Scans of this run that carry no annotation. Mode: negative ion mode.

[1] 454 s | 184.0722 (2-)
[184.072 9]
[140.082 100]
[136.039 2]
[125.059 7]
[124.040 6]
[122.023 4]
[110.035 3]
[94.029 7]

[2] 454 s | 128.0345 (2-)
[133.267 2]
[128.035 100]
[121.787 1]
[107.879 1]
[107.489 1]
[97.295 1]
[92.715 1]
[88.450 1]
[84.507 1]
[84.467 1]
[84.449 1]
[82.028 2]
[80.785 1]
[80.757 1]
[80.726 1]
[77.617 1]
[71.028 1]
[70.967 1]
[57.180 1]
[50.537 1]

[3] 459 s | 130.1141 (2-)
[84.080 100]

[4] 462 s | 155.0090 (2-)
[155.009 4]
[111.019 100]

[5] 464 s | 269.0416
[206.046 17]
[162.055 3]
[61.987 100]

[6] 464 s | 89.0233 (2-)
[96.276 1]
[89.023 100]
[87.008 2]
[86.368 1]
[84.441 2]
[84.160 1]
[83.299 1]
[80.525 2]
[74.204 1]
[73.890 1]
[73.784 1]
[72.393 1]
[71.013 3]
[70.817 2]
[61.409 1]
[59.013 12]
[54.130 1]
[52.503 1]

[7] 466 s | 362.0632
[155.009 100]
[111.019 63]

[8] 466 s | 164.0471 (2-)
[284.103 14]
[283.098 100]
[270.086 4]
[269.082 41]
[240.113 9]
[239.108 44]
[239.077 3]
[225.092 4]
[224.084 10]
[212.082 8]
[211.076 25]
[164.048 21]
[147.045 96]
[136.051 9]
[135.044 67]
[134.037 24]
[128.036 4]
[121.785 3]
[121.029 22]
[119.049 36]
[108.020 8]
[107.879 3]
[107.049 10]
[91.054 7]
[86.364 3]
[83.749 3]
[72.008 26]
[59.013 41]

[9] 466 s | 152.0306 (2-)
[245.049 26]
[152.029 2]
[96.959 100]
[95.951 3]
[79.956 14]
[59.013 23]

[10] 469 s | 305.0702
[305.070 100]
[225.113 19]
[96.959 58]
[79.956 3]
[59.013 10]

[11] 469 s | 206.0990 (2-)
[188.035 8]
[162.056 100]
[160.040 18]
[147.032 14]
[144.045 2]
[134.060 5]
[132.045 4]
[120.045 5]
[118.029 6]

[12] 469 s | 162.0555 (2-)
[162.056 100]
[160.040 10]
[147.032 4]
[144.045 2]
[134.060 3]
[134.024 1]
[132.045 2]
[120.045 5]
[119.049 2]
[118.029 1]
[108.045 1]

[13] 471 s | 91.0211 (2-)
[93.000 68]
[91.021 17]
[75.961 4]
[74.990 100]
[72.992 3]
[71.012 3]
[59.966 11]
[59.013 38]

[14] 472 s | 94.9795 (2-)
[94.980 45]
[80.037 2]
[76.969 100]

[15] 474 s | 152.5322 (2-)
[247.045 7]
[246.052 21]
[245.049 5]
[98.963 5]
[98.955 25]
[97.958 6]
[96.959 100]
[95.951 3]
[81.952 4]
[79.956 15]
[60.016 4]
[59.013 28]

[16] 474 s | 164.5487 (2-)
[284.100 100]
[270.086 21]
[258.183 10]
[240.111 44]
[220.490 16]
[212.080 21]
[164.549 32]
[149.009 45]
[148.048 14]
[136.048 15]
[135.044 20]
[122.035 20]
[121.065 67]
[121.039 33]
[121.028 36]
[120.053 10]
[119.049 80]
[92.000 12]
[86.363 14]
[83.612 13]
[83.534 11]
[80.152 10]
[80.053 11]
[80.047 11]
[76.701 11]
[70.695 10]
[59.013 54]
[54.128 10]

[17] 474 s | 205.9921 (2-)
[188.035 8]
[162.056 100]
[160.040 19]
[147.032 14]
[134.060 5]
[132.045 4]
[120.045 5]
[118.029 5]

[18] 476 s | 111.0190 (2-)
[121.779 3]
[117.681 2]
[111.019 100]
[102.169 3]
[97.600 2]
[92.625 2]
[90.466 2]
[86.360 2]
[84.424 2]
[84.338 2]
[84.332 3]
[83.643 3]
[80.680 3]
[80.581 2]
[77.940 3]
[77.238 3]
[77.213 4]
[77.167 3]
[77.162 3]
[77.157 3]
[77.121 3]
[77.110 2]
[74.002 2]
[73.965 3]
[53.822 2]

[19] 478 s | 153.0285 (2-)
[247.045 25]
[109.048 4]
[98.963 23]
[98.954 100]
[97.947 2]
[96.959 32]
[81.952 16]
[79.956 6]
[59.013 30]

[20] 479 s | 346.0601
[139.006 100]
[80.964 5]
[79.956 30]

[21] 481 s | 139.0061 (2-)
[139.006 100]
[136.991 1]
[121.040 2]
[95.061 3]
[80.964 9]
[79.956 52]

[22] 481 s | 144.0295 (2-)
[155.335 4]
[144.029 3]
[133.175 4]
[133.165 3]
[126.775 2]
[126.019 68]
[119.468 3]
[107.891 3]
[84.479 3]
[82.029 100]
[80.787 2]
[77.949 2]
[77.235 2]
[77.188 2]
[72.044 9]
[70.702 2]
[65.814 2]

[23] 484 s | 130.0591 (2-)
[130.087 100]

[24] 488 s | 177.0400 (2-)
[183.665 2]
[177.040 82]
[160.039 2]
[133.280 2]
[131.034 2]
[117.018 100]
[115.039 30]
[103.003 7]
[97.028 2]
[87.044 37]
[87.008 6]
[85.028 18]
[73.029 23]
[72.992 33]
[71.013 6]
[69.033 2]
[59.013 3]

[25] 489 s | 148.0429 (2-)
[148.043 100]
[133.393 6]
[128.070 5]
[101.382 5]
[100.039 39]
[96.235 10]
[91.963 6]
[83.710 7]
[83.691 6]
[80.076 7]
[76.572 7]
[68.791 5]
[64.423 8]
[58.942 6]
[52.590 5]

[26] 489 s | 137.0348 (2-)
[137.035 19]
[93.045 100]
[66.034 4]

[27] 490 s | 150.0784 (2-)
[155.626 4]
[153.093 2]
[150.078 100]
[141.074 8]
[133.422 2]
[129.055 50]
[115.039 10]
[111.044 3]
[100.039 3]
[97.378 2]
[97.065 7]
[88.609 2]
[86.371 2]
[85.028 3]
[84.750 2]
[84.727 2]
[80.823 2]
[77.815 2]
[77.758 2]
[77.518 2]
[77.513 3]
[77.446 2]
[77.348 2]
[74.252 2]
[71.187 2]
[64.422 2]
[60.532 2]
[58.941 2]

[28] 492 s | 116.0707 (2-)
[129.014 3]
[121.793 3]
[116.071 100]
[107.888 3]
[92.774 3]
[88.505 3]
[88.429 2]
[87.729 2]
[86.369 4]
[84.531 3]
[80.813 4]
[77.949 3]
[77.411 2]
[77.239 2]
[74.152 3]
[74.109 3]
[74.060 3]
[68.225 3]
[65.442 2]
[64.420 3]
[58.941 3]
[51.692 2]

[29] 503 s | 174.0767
[174.077 100]
[156.066 4]
[130.087 81]
[128.071 7]
[74.023 6]

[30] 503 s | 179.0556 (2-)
[184.496 1]
[179.056 100]
[161.045 12]
[155.552 1]
[143.035 5]
[135.029 3]
[133.357 1]
[133.050 1]
[119.033 1]
[117.018 3]
[107.886 1]
[101.024 1]
[99.044 1]
[99.007 3]
[92.748 1]
[89.023 10]
[88.487 1]
[87.008 5]
[84.508 1]
[81.034 1]
[80.964 1]
[77.947 1]
[75.008 28]
[73.028 6]
[72.992 2]
[71.049 3]
[71.012 4]
[59.013 6]

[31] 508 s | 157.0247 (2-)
[157.025 18]
[114.019 17]
[113.035 100]
[87.008 4]
[85.029 6]
[71.024 4]
[71.013 2]
[70.029 26]

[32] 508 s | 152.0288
[152.030 100]
[127.033 1]
[126.001 1]
[110.007 1]
[109.023 18]
[109.016 3]
[108.044 3]
[108.019 7]
[96.959 7]
[79.956 2]
[59.012 1]

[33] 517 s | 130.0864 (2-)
[130.087 100]

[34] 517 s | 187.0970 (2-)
[187.097 100]
[169.086 2]
[143.107 2]
[125.096 87]
[123.081 2]
[97.065 4]
[87.008 4]
[75.008 3]

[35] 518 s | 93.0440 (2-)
[101.189 23]
[94.997 37]
[88.321 21]
[84.438 20]
[80.802 26]
[77.951 24]
[77.212 22]
[77.191 25]
[76.986 100]
[74.989 30]
[73.952 28]
[73.928 22]
[73.923 20]
[73.608 24]
[72.729 18]
[71.012 100]
[70.905 23]
[59.984 46]

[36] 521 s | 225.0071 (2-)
[225.008 100]
[206.998 5]
[176.986 1]
[155.612 1]
[148.991 1]
[134.975 1]
[132.996 3]
[120.995 1]
[94.980 1]
[80.964 5]
[79.956 19]
[71.013 2]

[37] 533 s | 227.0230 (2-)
[227.023 100]
[209.012 4]
[145.050 2]
[127.039 5]
[115.039 6]
[97.029 2]
[80.964 65]
[79.956 6]
[71.013 2]

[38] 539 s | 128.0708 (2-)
[133.515 2]
[128.071 100]
[121.787 1]
[113.475 1]
[107.888 1]
[107.880 1]
[96.231 1]
[92.864 1]
[92.858 1]
[92.704 1]
[86.368 1]
[84.496 1]
[84.472 1]
[84.466 1]
[80.891 1]
[77.946 1]
[77.406 1]
[77.323 1]
[77.316 1]
[77.289 1]
[77.284 1]
[74.037 1]

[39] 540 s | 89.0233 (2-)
[96.234 2]
[89.023 100]
[84.125 2]
[77.949 2]
[77.814 2]
[77.146 2]
[77.049 2]
[76.970 2]
[73.947 1]
[73.907 1]
[73.883 1]
[73.842 2]
[71.013 3]
[70.783 1]
[70.778 1]
[70.774 1]
[70.761 1]
[70.702 2]
[67.922 2]
[64.420 2]
[59.013 8]
[58.940 1]
[53.448 1]
[51.664 1]

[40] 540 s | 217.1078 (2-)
[217.108 95]
[199.098 9]
[157.087 11]
[155.107 28]
[143.071 100]
[125.060 7]
[97.065 4]
[73.028 14]
[59.012 2]

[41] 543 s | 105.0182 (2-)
[111.386 1]
[107.691 1]
[107.324 1]
[105.018 100]
[86.373 1]
[84.206 1]
[80.679 1]
[77.171 1]
[77.133 2]
[75.008 29]
[73.997 1]
[73.885 1]
[72.992 34]
[70.841 2]
[70.836 1]
[70.706 1]
[62.121 1]
[59.013 9]

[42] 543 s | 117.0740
[117.074 100]
[91.962 1]
[77.953 1]
[73.028 1]
[71.049 1]
[58.944 1]
[50.931 1]

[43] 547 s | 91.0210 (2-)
[93.000 67]
[91.021 15]
[75.961 5]
[74.990 100]
[59.966 12]
[59.013 11]

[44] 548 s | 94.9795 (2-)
[94.980 42]
[76.969 100]

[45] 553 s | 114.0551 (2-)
[133.312 1]
[114.055 100]
[107.891 1]
[107.403 1]
[103.825 1]
[96.234 1]
[92.865 1]
[88.594 1]
[84.628 1]
[84.612 1]
[84.605 1]
[84.599 1]
[84.426 1]
[80.934 1]
[80.892 1]
[80.718 1]
[77.950 1]
[77.458 1]
[77.422 1]
[77.408 1]
[77.308 1]
[74.189 1]
[74.099 1]
[74.000 1]
[66.034 1]
[62.236 1]
[54.671 1]
[52.259 1]

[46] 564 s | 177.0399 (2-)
[177.040 14]
[129.019 15]
[87.008 100]
[85.028 2]
[59.013 3]
[57.033 2]

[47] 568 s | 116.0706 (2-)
[116.071 100]
[87.797 1]

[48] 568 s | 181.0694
[181.070 100]
[164.043 41]
[163.039 1]
[120.053 15]
[119.049 2]
[94.037 7]
[93.033 5]
[73.011 2]
[72.008 9]

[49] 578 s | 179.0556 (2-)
[179.056 100]
[161.045 19]
[149.045 7]
[133.050 7]
[131.034 11]
[119.034 6]
[103.039 1]
[101.023 1]
[85.029 2]
[75.008 3]
[73.028 42]
[72.992 1]
[71.013 3]
[59.013 19]
[57.033 1]

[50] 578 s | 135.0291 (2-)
[135.029 88]
[133.527 2]
[117.018 8]
[107.886 3]
[107.048 2]
[101.107 3]
[96.237 2]
[91.751 2]
[87.528 3]
[87.007 3]
[86.367 3]
[83.748 2]
[83.572 3]
[83.567 3]
[80.101 2]
[75.008 100]
[72.992 12]
[71.013 2]
[70.233 2]
[59.012 7]
[58.939 2]

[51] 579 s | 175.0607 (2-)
[175.060 100]
[157.050 10]
[145.061 19]
[132.065 4]
[131.070 7]
[131.045 18]
[115.039 62]
[113.060 23]
[101.071 4]
[87.055 3]
[85.065 22]
[74.023 5]
[59.013 2]

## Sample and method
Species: Homo sapiens
Mass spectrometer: Thermo Q Exactive HF hybrid Orbitrap
Preparation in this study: Stool polar metabolite extraction at 10 mg/mL; HILIC (SeQuant ZIC-pHILIC) LC-MS/MS on Thermo Q Exactive HF with data-dependent acquisition.
Clinical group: not peanut allergic (tolerant)
Material: feces
Sample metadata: allergic infant: Tolerant 8 yrs; chromatography: HILIC; SeQuant ZIC-pHILIC (150 x 2.1 mm,5um)
Title: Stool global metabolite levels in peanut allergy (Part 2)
